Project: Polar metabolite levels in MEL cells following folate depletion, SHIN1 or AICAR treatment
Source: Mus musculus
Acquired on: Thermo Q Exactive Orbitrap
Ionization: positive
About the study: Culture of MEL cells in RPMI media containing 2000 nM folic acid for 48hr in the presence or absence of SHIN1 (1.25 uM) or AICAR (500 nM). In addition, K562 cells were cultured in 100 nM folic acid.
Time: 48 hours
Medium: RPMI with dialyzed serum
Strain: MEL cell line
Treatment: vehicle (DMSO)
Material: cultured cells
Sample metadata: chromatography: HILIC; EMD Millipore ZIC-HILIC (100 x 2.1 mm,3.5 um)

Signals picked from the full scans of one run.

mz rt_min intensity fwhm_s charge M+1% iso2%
310.114 2.13 3.6e5 13 - - -
465.260 2.13 2.9e5 13 - - -
253.046 2.13 2.8e5 4 - - -
284.088 2.13 2.5e5 10 - - -
322.077 2.13 2.3e5 4 - - -
259.093 2.13 1.8e6 18 1 16 -
300.290 2.15 1.8e6 15 1 20 -
343.296 2.15 1.8e6 9 1 19 -
237.061 2.15 1.3e6 6 - - -
181.170 2.15 1.1e6 13 - - -
225.196 2.15 9.5e5 14 - - -
242.175 2.15 9.5e5 10 - - -
785.652 2.15 7.5e5 46 - - -
146.118 2.15 7.3e5 6 - - -
206.103 2.15 6.6e5 7 - - -
180.102 2.15 6.4e5 10 - - -
408.114 2.15 6.4e5 7 1 11 25
330.082 2.15 6.3e5 29 - - -
343.115 2.15 5.8e5 9 - - -
842.663 2.15 5.6e5 23 - - -
303.123 2.15 5.2e5 6 - - -
760.513 2.15 4.9e5 7 - - -
183.102 2.15 4.8e5 6 - - -
371.228 2.15 4.7e5 9 - - -
301.285 2.15 4.6e5 9 - - -
276.108 2.15 4.4e5 19 - - -
358.207 2.15 4.4e5 6 - - -
692.523 2.15 4.1e5 6 - - -
228.051 2.15 4.0e5 6 - - -
255.170 2.15 3.9e5 10 - - -
198.186 2.15 3.5e5 6 - - -
294.119 2.15 3.1e5 6 - - -
314.087 2.15 3.1e5 20 - - -
155.107 2.15 3.0e5 6 - - -
284.076 2.15 3.0e5 4 - - -
213.099 2.15 3.0e5 9 - - -
421.110 2.15 2.9e5 6 - - -
296.098 2.15 2.7e5 7 - - -
451.125 2.15 2.6e5 7 - - -
386.239 2.15 2.5e5 4 - - -
442.120 2.15 2.5e5 10 - - -
274.274 2.15 2.4e5 6 - - -
316.103 2.15 2.3e5 14 - - -
336.129 2.16 1.2e6 7 - - -
452.121 2.16 8.5e5 13 - - -
282.279 2.16 5.5e5 16 1 12 -
338.160 2.16 5.2e5 6 - - -
355.225 2.16 3.9e5 14 - - -
229.034 2.18 1.8e6 7 - - -
193.144 2.18 1.8e6 7 - - -
811.668 2.18 1.8e6 49 - - -
508.131 2.18 1.6e6 7 - - -
491.104 2.18 1.5e6 7 1 26 -
198.040 2.18 1.4e6 9 - - -
294.082 2.18 1.4e6 7 1 16 -
241.118 2.18 9.0e5 10 - - -
472.276 2.18 8.8e5 7 1 12 -
240.050 2.18 8.3e5 10 - - -
266.173 2.18 7.8e5 6 - - -
258.134 2.18 6.3e5 7 - - -
142.050 2.18 5.0e5 16 - - -
298.274 2.18 4.8e5 13 - - -
183.113 2.18 4.6e5 6 - - -
312.072 2.18 4.5e5 6 - - -
275.016 2.18 4.3e5 4 - - -
286.092 2.18 4.1e5 13 - - -
253.082 2.18 3.7e5 6 - - -
271.202 2.18 3.4e5 9 - - -
313.176 2.18 3.3e5 4 - - -
706.572 2.18 2.9e5 13 - - -
252.144 2.18 2.6e5 6 - - -
468.116 2.18 2.6e5 7 - - -
366.104 2.18 2.5e5 7 - - -
314.181 2.18 5.1e5 7 - - -
151.050 2.20 1.5e6 7 - - -
253.191 2.20 8.0e5 14 - - -
168.029 2.20 5.7e5 10 - - -
241.155 2.20 5.0e5 9 - - -
512.336 2.20 4.3e5 10 1 16 -
291.071 2.20 4.1e5 7 - - -
329.098 2.20 3.5e5 16 - - -
302.306 2.20 3.4e5 19 - - -
385.125 2.20 2.9e5 6 - - -
288.108 2.20 2.6e5 4 - - -
283.043 2.20 2.5e5 6 - - -
450.322 2.20 2.5e5 10 - - -
326.108 2.20 2.4e5 7 - - -
341.085 2.20 2.3e5 7 - - -
310.102 2.20 2.3e5 3 - - -
398.130 2.20 2.2e5 7 - - -
268.045 2.20 2.2e5 9 - - -
517.100 2.20 4.7e5 7 - - -
509.134 2.20 3.7e5 7 - - -
285.181 2.20 3.4e5 10 - - -
534.127 2.20 3.3e5 7 - - -
135.102 2.22 1.8e6 6 - - -
114.055 2.22 1.7e6 9 - - -
239.176 2.22 1.7e6 10 - - -
169.097 2.22 1.6e6 7 - - -
281.135 2.22 1.6e6 8 1 5 -
253.103 2.22 1.5e6 7 - - -
256.082 2.22 1.4e6 7 - - -
102.055 2.22 1.4e6 19 - - -
132.066 2.22 1.3e6 7 - - -
327.201 2.22 1.2e6 6 - - -
264.072 2.22 1.2e6 6 - - -
493.129 2.22 1.1e6 5 1 11 -
219.064 2.22 7.9e5 9 - - -
266.223 2.22 7.9e5 7 - - -
212.165 2.22 7.7e5 6 - - -
139.050 2.22 7.7e5 6 - - -
652.409 2.22 7.3e5 22 - - -
272.259 2.22 6.9e5 9 - - -
428.249 2.22 6.6e5 7 - - -
285.108 2.22 5.6e5 13 - - -
138.055 2.22 5.5e5 7 - - -
286.054 2.22 5.5e5 6 - - -
91.717 2.22 5.2e5 7 - - -
383.130 2.22 4.7e5 4 - - -
306.119 2.22 4.6e5 9 - - -
461.349 2.22 3.9e5 6 - - -
365.083 2.22 3.9e5 6 - - -
146.045 2.22 3.7e5 10 - - -
363.093 2.22 3.5e5 6 - - -
260.113 2.22 3.4e5 7 - - -
360.093 2.22 3.3e5 7 - - -
263.124 2.22 3.2e5 4 - - -
298.113 2.22 3.1e5 4 - - -
372.093 2.22 3.1e5 9 - - -
305.157 2.22 2.9e5 4 - - -
354.104 2.22 2.8e5 10 - - -
314.098 2.22 2.8e5 9 - - -
328.124 2.22 2.6e5 4 - - -
274.033 2.23 9.3e5 9 - - -
285.061 2.23 5.0e5 9 - - -
315.264 2.23 3.6e5 7 - - -
339.140 2.23 3.3e5 10 - - -
189.087 2.25 1.7e6 9 - - -
289.103 2.25 1.2e6 17 - - -
161.045 2.25 1.2e6 23 - - -
144.066 2.25 1.2e6 9 - - -
266.124 2.25 1.0e6 9 - - -
226.071 2.25 1.0e6 7 - - -
242.102 2.25 1.0e6 6 - - -
241.191 2.25 9.4e5 10 - - -
430.098 2.25 9.2e5 7 1 11 -
237.160 2.25 8.6e5 7 - - -
304.066 2.25 7.7e5 6 - - -
227.103 2.25 6.6e5 14 - - -
255.098 2.25 6.5e5 10 - - -
534.313 2.25 4.9e5 6 1 20 -
299.087 2.25 4.7e5 14 - - -
153.066 2.25 4.4e5 10 - - -
254.114 2.25 4.1e5 4 - - -
269.077 2.25 4.1e5 17 - - -
384.223 2.25 4.1e5 7 - - -
365.119 2.25 4.0e5 13 - - -
226.083 2.25 3.9e5 7 - - -
609.131 2.25 3.9e5 6 - - -
269.150 2.25 3.9e5 4 - - -
368.119 2.25 3.9e5 10 - - -
424.157 2.25 3.7e5 4 - - -
305.087 2.25 3.6e5 6 - - -
285.072 2.25 3.5e5 10 - - -
342.239 2.25 3.4e5 9 - - -
416.083 2.25 3.4e5 16 - - -
291.119 2.25 3.2e5 6 - - -
374.109 2.25 3.2e5 6 - - -
470.132 2.25 3.2e5 6 - - -
286.104 2.25 3.1e5 4 - - -
296.134 2.25 2.9e5 7 - - -
338.109 2.25 2.9e5 6 - - -
342.130 2.25 2.8e5 6 - - -
287.124 2.25 2.8e5 4 - - -
279.218 2.25 2.7e5 3 - - -
333.129 2.25 2.6e5 13 - - -
268.202 2.25 2.5e5 4 - - -
339.103 2.25 2.4e5 4 - - -
342.264 2.25 2.3e5 6 - - -
272.124 2.25 8.7e5 6 - - -
319.114 2.25 7.3e5 9 - - -
301.103 2.25 7.2e5 10 1 8 -
490.287 2.25 7.0e5 5 1 47 -
440.121 2.25 6.8e5 6 - - -
334.114 2.25 5.0e5 14 - - -
380.256 2.25 4.1e5 7 - - -
530.299 2.25 4.1e5 7 - - -
429.082 2.25 3.6e5 6 - - -
423.130 2.25 3.1e5 4 - - -
389.120 2.25 3.0e5 7 - - -
345.130 2.25 3.0e5 6 - - -
211.072 2.27 1.6e6 19 - - -
424.126 2.27 1.5e6 5 1 13 -
315.119 2.27 1.5e6 7 1 6 -
276.072 2.27 1.4e6 9 - - -
197.045 2.27 1.4e6 9 - - -
215.056 2.27 1.4e6 10 - - -
267.171 2.27 1.3e6 6 1 16 -
216.087 2.27 1.3e6 25 - - -
212.056 2.27 1.2e6 29 - - -
148.097 2.27 1.2e6 7 - - -
204.087 2.27 1.2e6 14 - - -
287.088 2.27 1.1e6 6 - - -
118.050 2.27 1.0e6 7 - - -
446.260 2.27 9.6e5 4 1 26 -
271.151 2.27 8.8e5 6 - - -
242.077 2.27 8.2e5 9 - - -
304.103 2.27 7.7e5 9 - - -
325.122 2.27 7.7e5 4 1 9 31
165.066 2.27 7.3e5 7 - - -
317.098 2.27 7.0e5 11 - - -
305.098 2.27 6.9e5 9 - - -
241.082 2.27 6.4e5 23 - - -
217.098 2.27 6.3e5 6 - - -
385.245 2.27 6.3e5 5 - - -
378.104 2.27 5.9e5 7 - - -
283.093 2.27 5.7e5 14 1 9 -
225.051 2.27 5.6e5 13 - - -
303.083 2.27 5.4e5 10 - - -
258.098 2.27 5.4e5 8 - - -
313.103 2.27 4.9e5 7 - - -
228.098 2.27 4.9e5 7 - - -
123.055 2.27 4.9e5 12 - - -
328.223 2.27 4.6e5 7 - - -
277.103 2.27 4.6e5 22 - - -
261.131 2.27 4.2e5 4 - - -
269.113 2.27 4.1e5 6 - - -
347.109 2.27 4.0e5 19 - - -
340.124 2.27 4.0e5 13 - - -
326.244 2.27 3.9e5 7 - - -
296.171 2.27 3.8e5 6 - - -
390.103 2.27 3.5e5 9 - - -
496.278 2.27 3.2e5 4 - - -
357.093 2.27 3.2e5 14 - - -
287.233 2.27 3.1e5 6 - - -
361.125 2.27 2.8e5 4 - - -
406.098 2.27 2.8e5 7 - - -
296.075 2.27 2.7e5 6 - - -
262.129 2.27 2.5e5 3 - - -
379.099 2.27 2.4e5 14 - - -
340.114 2.27 2.3e5 9 - - -
263.096 2.27 2.2e5 4 - - -
296.233 2.27 2.2e5 4 - - -
402.234 2.28 1.3e6 4 1 12 -
350.108 2.28 3.1e5 7 - - -
278.124 2.28 2.7e5 7 - - -
528.181 2.28 2.5e5 6 - - -
318.130 2.28 2.2e5 10 - - -
246.061 2.30 1.4e6 10 - - -
134.081 2.30 9.6e5 10 - - -
247.093 2.30 6.7e5 17 - - -
203.045 2.30 6.5e5 12 - - -
478.118 2.30 6.4e5 6 - - -
196.097 2.30 6.3e5 13 - - -
128.107 2.30 6.0e5 14 - - -
358.208 2.30 5.2e5 8 - - -
172.044 2.30 4.4e5 9 - - -
234.156 2.30 4.2e5 35 - - -
254.077 2.30 3.9e5 8 - - -
269.064 2.30 2.3e5 4 - - -
290.105 2.30 2.3e5 7 - - -
359.109 2.30 2.2e5 14 - - -
345.093 2.30 2.2e5 9 - - -
273.108 2.30 1.4e6 14 1 14 -
153.030 2.32 1.9e6 10 - - -
188.064 2.32 1.0e6 10 - - -
139.014 2.32 1.0e6 10 - - -
157.050 2.32 8.1e5 13 - - -
153.102 2.32 5.6e5 14 - - -
231.171 2.32 5.1e5 13 - - -
103.039 2.32 5.0e5 9 - - -
733.593 2.32 5.0e5 22 - - -
147.065 2.32 4.8e5 12 - - -
279.091 2.32 4.6e5 19 - - -
183.150 2.32 4.5e5 10 - - -
342.066 2.32 4.2e5 10 - - -
648.629 2.34 1.8e6 58 1 53 17
259.022 2.34 1.5e6 10 1 3 13
157.025 2.34 1.0e6 10 - - -
331.114 2.34 9.6e5 23 - - -
208.082 2.34 6.0e5 33 - - -
752.558 2.34 5.4e5 17 - - -
799.671 2.34 5.4e5 45 - - -
186.053 2.34 5.4e5 9 - - -
116.071 2.34 4.4e5 12 - - -
84.285 2.34 4.3e5 19 - - -
156.085 2.34 3.7e5 7 - - -
703.546 2.34 3.1e5 6 - - -
183.041 2.34 2.9e5 7 - - -
252.145 2.34 2.4e5 6 - - -
263.088 2.34 2.2e5 4 - - -
330.130 2.34 2.1e5 9 - - -
463.107 2.35 1.1e6 7 1 21 -
245.063 2.37 6.7e5 26 - - -
466.137 2.37 4.9e5 13 - - -
794.604 2.37 4.4e5 9 - - -
133.086 2.37 4.2e5 19 - - -
201.040 2.37 3.8e5 19 - - -
211.145 2.37 3.8e5 20 - - -
736.578 2.37 3.6e5 6 - - -
331.077 2.37 3.5e5 14 - - -
217.105 2.39 1.2e6 13 - - -
270.109 2.39 6.4e5 20 - - -
212.128 2.39 6.4e5 14 - - -
816.643 2.39 5.6e5 23 - - -
731.607 2.39 4.4e5 23 - - -
724.528 2.39 4.1e5 16 - - -
630.619 2.39 3.9e5 17 - - -
241.204 2.39 3.7e5 7 - - -
253.111 2.39 3.0e5 10 - - -
348.104 2.39 3.0e5 13 - - -
362.072 2.39 3.0e5 16 - - -
233.066 2.39 3.0e5 9 - - -
100.076 2.42 1.8e6 14 - - -
172.061 2.42 1.7e6 25 - - -
184.061 2.42 1.4e6 23 - - -
174.076 2.42 1.1e6 16 - - -
227.139 2.42 9.3e5 37 - - -
177.112 2.42 7.3e5 17 - - -
333.093 2.42 7.0e5 14 1 5 -
87.052 2.42 5.7e5 12 - - -
776.642 2.42 5.5e5 23 - - -
288.119 2.42 4.5e5 4 - - -
294.082 2.42 4.0e5 14 - - -
110.024 2.42 4.0e5 6 - - -
742.575 2.42 3.9e5 16 - - -
198.132 2.42 3.8e5 9 - - -
140.034 2.42 3.5e5 16 - - -
146.165 2.42 3.1e5 12 - - -
188.176 2.42 3.0e5 7 - - -
273.145 2.42 2.9e5 9 - - -
88.076 2.42 2.7e5 10 - - -
195.077 2.44 1.2e6 16 - - -
272.088 2.44 7.0e5 17 1 4 -
206.102 2.44 7.0e5 17 - - -
305.050 2.44 5.5e5 15 - - -
754.537 2.44 4.9e5 19 - - -
164.056 2.44 4.9e5 12 - - -
182.056 2.44 4.4e5 10 - - -
303.119 2.44 4.2e5 25 - - -
104.107 2.44 3.0e5 9 - - -
146.053 2.44 2.8e5 7 - - -
174.113 2.46 5.1e5 14 - - -
124.087 2.46 3.1e5 9 - - -
263.096 2.46 2.4e5 13 - - -
316.065 2.46 2.3e5 12 - - -
370.075 2.46 2.2e5 10 - - -
324.129 2.47 6.8e5 8 - - -
169.134 2.49 1.3e6 16 - - -
360.363 2.49 7.2e5 35 - - -
263.076 2.49 5.6e5 13 - - -
85.028 2.49 3.0e5 7 - - -
143.082 2.49 2.6e5 10 - - -
191.075 2.49 2.1e5 6 - - -
255.061 2.51 1.6e6 16 - - -
308.098 2.51 1.4e6 14 1 13 -
139.087 2.51 1.3e6 14 - - -
175.072 2.51 1.0e6 12 - - -
258.109 2.51 8.4e5 20 - - -
244.043 2.51 7.7e5 13 - - -
214.091 2.51 7.3e5 27 - - -
842.663 2.51 5.1e5 26 - - -
348.093 2.51 5.0e5 26 - - -
172.097 2.51 4.7e5 13 - - -
339.345 2.51 3.7e5 22 - - -
249.040 2.51 3.6e5 6 - - -
324.081 2.51 3.3e5 16 - - -
271.056 2.51 3.2e5 12 - - -
237.027 2.51 3.0e5 7 - - -
307.114 2.51 2.8e5 14 - - -
154.050 2.51 2.8e5 9 - - -
156.029 2.51 2.7e5 9 - - -
326.145 2.52 4.7e5 12 - - -
276.196 2.52 4.2e5 18 1 8 -
148.061 2.54 1.5e6 12 - - -
182.093 2.54 1.0e6 13 - - -
257.113 2.54 8.7e5 17 - - -
88.039 2.54 7.2e5 30 - - -
116.034 2.54 6.6e5 12 - - -
222.087 2.54 5.6e5 17 - - -
140.071 2.54 5.3e5 16 - - -
192.051 2.54 4.8e5 7 - - -
124.076 2.54 4.5e5 7 - - -
200.092 2.54 4.2e5 20 - - -
174.040 2.54 4.1e5 14 - - -
233.078 2.54 3.7e5 16 - - -
178.087 2.54 3.5e5 16 - - -
270.097 2.54 3.4e5 7 - - -
188.092 2.54 3.3e5 14 - - -
208.072 2.54 3.3e5 9 - - -
207.077 2.54 2.7e5 7 - - -
376.136 2.54 2.3e5 6 - - -
198.076 2.56 1.6e6 20 - - -
198.053 2.56 1.3e6 10 - - -
333.335 2.56 9.1e5 33 1 6 -
815.694 2.56 7.3e5 73 1 35 -
182.045 2.56 6.1e5 17 - - -
200.068 2.56 4.3e5 13 - - -
207.050 2.56 4.1e5 9 - - -
136.062 2.56 4.1e5 19 - - -
